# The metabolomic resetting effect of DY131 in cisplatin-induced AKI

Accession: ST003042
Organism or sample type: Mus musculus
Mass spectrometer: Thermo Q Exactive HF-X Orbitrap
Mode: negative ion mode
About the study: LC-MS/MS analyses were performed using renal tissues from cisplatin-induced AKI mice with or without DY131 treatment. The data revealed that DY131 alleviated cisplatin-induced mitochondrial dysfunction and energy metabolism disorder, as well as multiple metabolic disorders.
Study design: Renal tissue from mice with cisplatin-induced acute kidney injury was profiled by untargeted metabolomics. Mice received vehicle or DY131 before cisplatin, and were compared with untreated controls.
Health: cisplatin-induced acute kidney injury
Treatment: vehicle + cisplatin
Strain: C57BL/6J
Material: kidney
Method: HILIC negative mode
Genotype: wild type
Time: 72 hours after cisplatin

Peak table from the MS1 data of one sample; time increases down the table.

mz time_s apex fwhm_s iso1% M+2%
196.010 83 2.5e5 10 - -
215.164 83 1.0e5 13 - -
894.593 83 1.0e5 4 - -
245.029 83 9.7e4 6 - -
896.612 83 7.7e4 4 - -
422.994 83 6.4e4 4 - -
874.595 84 5.5e4 12 - -
220.028 85 6.7e4 9 - -
928.617 85 6.0e4 4 - -
163.017 86 2.1e5 11 - -
278.106 86 2.0e5 16 - -
892.608 89 1.5e5 30 - -
97.039 89 1.3e5 9 - -
110.043 90 7.5e4 10 - -
109.941 90 6.9e4 9 - -
156.990 90 6.5e4 7 - -
557.284 90 5.9e4 5 - -
878.621 90 5.2e4 8 - -
228.990 90 4.0e4 11 - -
103.980 90 4.2e4 6 - -
198.991 90 3.1e4 7 - -
126.030 91 7.2e4 8 - -
112.003 92 2.1e5 5 - -
308.099 92 1.5e5 10 - -
179.055 92 1.4e5 26 - -
199.108 92 9.1e4 7 - -
259.047 92 5.6e4 10 - -
84.008 92 5.2e4 13 - -
158.910 92 2.6e4 4 - -
92.024 93 8.0e4 10 - -
451.089 93 4.8e4 9 - -
107.035 93 3.4e4 8 - -
153.472 94 6.1e4 7 - -
168.040 94 3.2e4 8 - -
870.614 95 6.9e4 24 - -
296.081 96 1.9e5 11 - -
222.043 96 8.9e4 10 - -
183.102 96 8.2e4 10 - -
357.107 96 4.9e4 11 - -
127.111 97 2.8e5 5 - -
269.992 97 1.9e5 27 - -
153.091 97 1.3e5 5 - -
144.029 97 1.2e5 28 - -
211.047 97 1.1e5 5 - -
700.527 97 8.1e4 10 - -
401.327 97 7.3e4 5 - -
152.985 97 6.1e4 10 - -
216.014 97 5.6e4 21 - -
209.045 97 5.3e4 7 - -
325.183 98 2.6e5 91 - -
178.050 98 1.7e5 24 - -
116.034 98 1.2e5 41 - -
284.992 98 9.7e4 20 - -
94.029 98 7.8e4 11 - -
165.055 98 6.4e4 11 - -
90.027 98 6.2e4 9 - -
312.171 98 5.6e4 43 - -
128.034 99 2.5e5 19 - -
83.012 99 2.4e5 6 - -
742.538 99 2.3e5 13 - -
309.170 99 2.1e5 14 - -
253.216 99 2.0e5 12 - -
131.993 99 2.0e5 27 - -
329.176 99 1.5e5 7 - -
297.152 99 1.4e5 119 - -
399.311 99 1.4e5 8 - -
531.271 99 1.4e5 19 - -
121.991 99 1.3e5 18 - -
221.029 99 1.2e5 26 - -
215.164 99 1.1e5 13 - -
227.201 99 1.1e5 8 - -
86.024 99 1.1e5 57 - -
698.512 99 1.1e5 9 - -
294.101 99 1.0e5 22 - -
236.105 99 6.6e4 13 - -
889.578 99 6.1e4 19 - -
339.199 99 6.0e4 35 - -
213.016 99 4.3e4 23 - -
720.496 99 4.3e4 12 - -
191.019 100 2.6e5 27 - -
254.981 100 1.7e5 5 - -
217.065 100 1.3e5 32 - -
351.056 100 1.3e5 6 - -
714.506 100 1.3e5 9 - -
126.030 100 1.2e5 9 - -
199.169 100 1.1e5 7 - -
347.025 100 1.0e5 10 - -
254.175 100 7.9e4 15 - -
309.058 100 7.5e4 24 - -
185.117 100 7.2e4 7 - -
736.493 100 1.9e5 11 - -
164.020 100 1.3e5 69 - -
293.176 100 1.0e5 52 - -
270.976 100 8.6e4 35 - -
893.611 100 8.2e4 38 66 -
364.051 100 5.3e4 6 - -
219.007 101 2.0e5 10 - -
199.060 101 1.6e5 11 - -
96.959 101 1.3e5 25 - -
154.036 101 1.3e5 17 - -
162.019 101 6.2e4 9 - -
103.980 101 5.5e4 43 - -
284.267 102 9.9e4 4 - -
214.017 102 7.1e4 9 - -
557.282 102 5.6e4 5 - -
409.272 103 1.3e5 14 28 -
328.236 103 7.2e4 7 - -
301.217 103 4.0e4 6 - -
207.050 104 7.8e4 5 - -
225.149 104 7.6e4 62 - -
109.941 104 5.6e4 25 - -
244.137 105 2.5e5 29 - -
169.086 105 1.3e5 7 - -
187.006 106 2.9e5 13 - -
147.029 106 2.6e5 14 - -
212.002 106 2.0e5 14 - -
877.613 106 7.2e4 7 - -
160.024 106 6.1e4 8 - -
294.046 106 4.8e4 12 - -
100.003 107 5.6e4 5 - -
126.018 108 1.2e5 5 - -
236.023 108 7.7e4 13 - -
307.024 108 5.0e4 5 - -
224.059 109 2.1e5 15 - -
185.081 109 9.2e4 9 - -
170.008 109 4.5e4 5 - -
228.990 109 3.7e4 6 - -
250.144 109 3.1e4 5 - -
112.003 110 2.1e5 12 - -
149.985 110 4.3e4 15 - -
202.026 110 1.6e5 17 - -
172.024 110 5.2e4 25 - -
353.084 110 3.5e4 17 - -
245.140 110 3.2e4 19 - -
329.030 111 1.6e5 16 - -
331.078 111 5.0e4 5 - -
139.937 112 9.5e4 36 - -
263.043 113 6.7e4 7 - -
290.063 113 4.3e4 8 - -
170.996 114 2.5e5 7 - -
264.981 114 4.7e4 14 - -
185.986 114 2.6e4 10 - -
184.061 115 1.0e5 9 - -
84.008 115 5.7e4 26 - -
207.024 115 5.0e4 9 - -
193.008 115 3.3e4 17 - -
199.035 116 7.5e4 5 - -
437.074 116 6.7e4 12 - -
127.039 116 6.5e4 8 - -
91.029 116 2.9e4 22 - -
256.032 116 2.4e4 5 - -
187.037 117 1.3e5 6 - -
894.619 117 4.4e4 20 - -
208.013 117 3.1e4 5 - -
239.999 117 1.9e4 5 - -
233.154 118 3.5e4 23 - -
279.101 119 1.3e5 16 - -
771.514 119 3.4e4 5 - -
158.081 119 3.0e4 16 - -
298.155 119 2.4e4 5 - -
97.039 120 1.0e5 15 - -
870.615 120 5.9e4 14 - -
236.059 120 5.7e4 9 - -
310.174 120 2.7e4 5 - -
249.152 120 2.5e4 9 - -
242.175 121 2.3e5 12 15 -
107.049 121 6.3e4 14 - -
278.987 121 2.9e4 16 - -
195.087 122 2.6e5 9 - -
125.034 122 1.1e5 30 - -
135.065 123 2.2e5 8 - -
165.054 123 2.0e5 18 - -
393.049 123 1.1e5 12 - -
213.112 123 7.0e4 18 - -
180.033 124 2.4e5 11 - -
226.986 124 4.4e4 5 - -
179.034 126 2.8e5 16 - -
112.003 126 2.7e5 13 - -
149.968 126 5.8e4 11 - -
227.201 126 3.8e4 15 - -
241.011 127 7.2e4 16 - -
215.001 128 1.1e5 13 - -
827.597 128 5.9e4 17 - -
83.024 130 1.3e5 62 - -
230.121 130 6.7e4 16 - -
156.000 130 4.5e4 5 - -
169.086 130 3.2e4 18 - -
177.980 131 1.7e5 9 - -
127.014 131 5.2e4 5 - -
172.035 134 2.2e5 9 - -
215.041 135 1.3e5 5 - -
93.972 135 1.2e5 14 - -
250.038 135 9.7e4 11 - -
173.117 136 7.8e4 14 - -
277.086 136 5.2e4 5 - -
303.002 136 3.4e4 32 - -
768.545 137 1.6e5 29 - -
207.044 137 1.5e5 11 - -
130.013 137 1.3e5 52 - -
299.070 137 1.1e5 14 - -
